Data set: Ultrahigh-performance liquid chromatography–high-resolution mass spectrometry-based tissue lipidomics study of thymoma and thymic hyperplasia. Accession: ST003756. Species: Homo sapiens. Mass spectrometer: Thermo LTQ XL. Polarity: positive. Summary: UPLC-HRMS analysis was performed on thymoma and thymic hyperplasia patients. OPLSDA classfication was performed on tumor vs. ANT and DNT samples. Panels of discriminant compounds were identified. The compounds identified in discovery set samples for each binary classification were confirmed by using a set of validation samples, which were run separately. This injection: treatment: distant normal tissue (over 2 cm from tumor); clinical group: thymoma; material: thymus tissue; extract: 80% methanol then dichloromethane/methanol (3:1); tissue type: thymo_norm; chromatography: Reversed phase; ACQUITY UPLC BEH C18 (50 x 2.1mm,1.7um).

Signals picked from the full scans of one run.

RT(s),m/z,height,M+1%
489,121.122,1.2e5,-
490,766.538,1.6e5,33
490,132.101,1.2e5,-
491,102.127,2.2e5,-
492,788.544,1.9e6,46
493,102.127,2.2e5,-
493,743.541,1.7e5,-
496,772.586,1.2e6,47
499,834.601,2.5e6,54
499,810.601,1.2e6,49
502,768.553,1.6e5,36
506,708.512,2.1e6,49
506,680.480,1.2e6,47
507,121.122,1.3e5,-
509,744.590,1.8e6,46
509,906.606,2.2e5,41
509,118.086,1.1e5,2
510,732.554,2.9e5,29
510,237.091,1.3e5,-
511,770.606,9.6e5,47
512,102.127,2.3e5,-
514,102.127,2.7e5,-
515,118.086,1.1e5,-
517,636.555,1.6e5,30
518,608.524,2.1e5,28
520,102.127,2.5e5,-
520,583.576,2.2e5,31
522,538.518,9.1e5,35
524,814.558,3.2e5,39
524,132.101,1.1e5,-
528,734.571,3.1e7,45
531,734.542,1.4e5,42
531,731.609,5.2e6,47
534,760.515,1.4e5,-
534,760.526,1.4e5,53
536,760.549,2.7e5,-
536,760.632,1.9e5,-
537,792.551,3.7e5,41
537,760.558,3.5e5,-
537,760.620,3.4e5,50
537,760.644,1.8e5,41
537,760.528,1.5e5,46
538,761.588,2.6e7,-
538,763.592,9.1e5,7
540,760.586,5.5e7,-
540,762.590,6.9e6,-
542,760.537,1.2e5,41
543,760.610,2.9e5,-
543,761.554,1.2e5,-
544,810.601,1.1e7,53
544,761.625,1.0e5,27
545,836.614,4.6e5,45
547,757.624,5.9e5,-
547,634.540,4.7e5,32
547,760.558,1.5e5,-
548,783.636,1.4e5,40
550,758.627,1.8e5,18
555,809.652,3.5e5,-
555,102.127,1.9e5,-
555,121.122,1.3e5,-
558,810.650,1.3e5,-
559,132.101,1.1e5,4
560,102.127,2.1e5,4
564,813.618,6.7e5,18
568,786.577,1.9e5,58
569,786.528,1.0e5,45
571,786.602,3.9e7,49
571,840.572,1.4e5,48
572,787.633,1.1e5,25
576,102.127,1.6e5,-
578,564.545,2.7e5,25
582,718.538,3.0e6,42
583,768.555,7.3e6,48
583,748.584,1.2e5,35
584,102.127,1.6e5,-
585,794.567,2.4e5,43
586,121.122,1.4e5,-
590,590.561,1.6e5,29
591,132.101,1.1e5,-
592,102.127,2.2e5,-
592,121.122,1.4e5,-
593,733.622,6.2e5,-
593,635.619,1.5e5,28
594,776.616,2.1e5,36
596,734.625,2.4e5,-
596,609.603,1.4e5,28
596,118.086,1.1e5,-
597,102.127,2.6e5,-
600,102.127,2.5e5,-
607,836.615,2.5e5,40
607,121.122,1.2e5,-
611,684.203,5.5e5,60
611,748.584,4.2e5,37
612,812.617,6.1e6,51
613,744.554,4.4e6,46
615,745.619,3.3e5,36
616,790.560,3.0e6,47
616,118.086,1.1e5,-
617,121.122,1.3e5,-
621,774.601,9.9e5,45
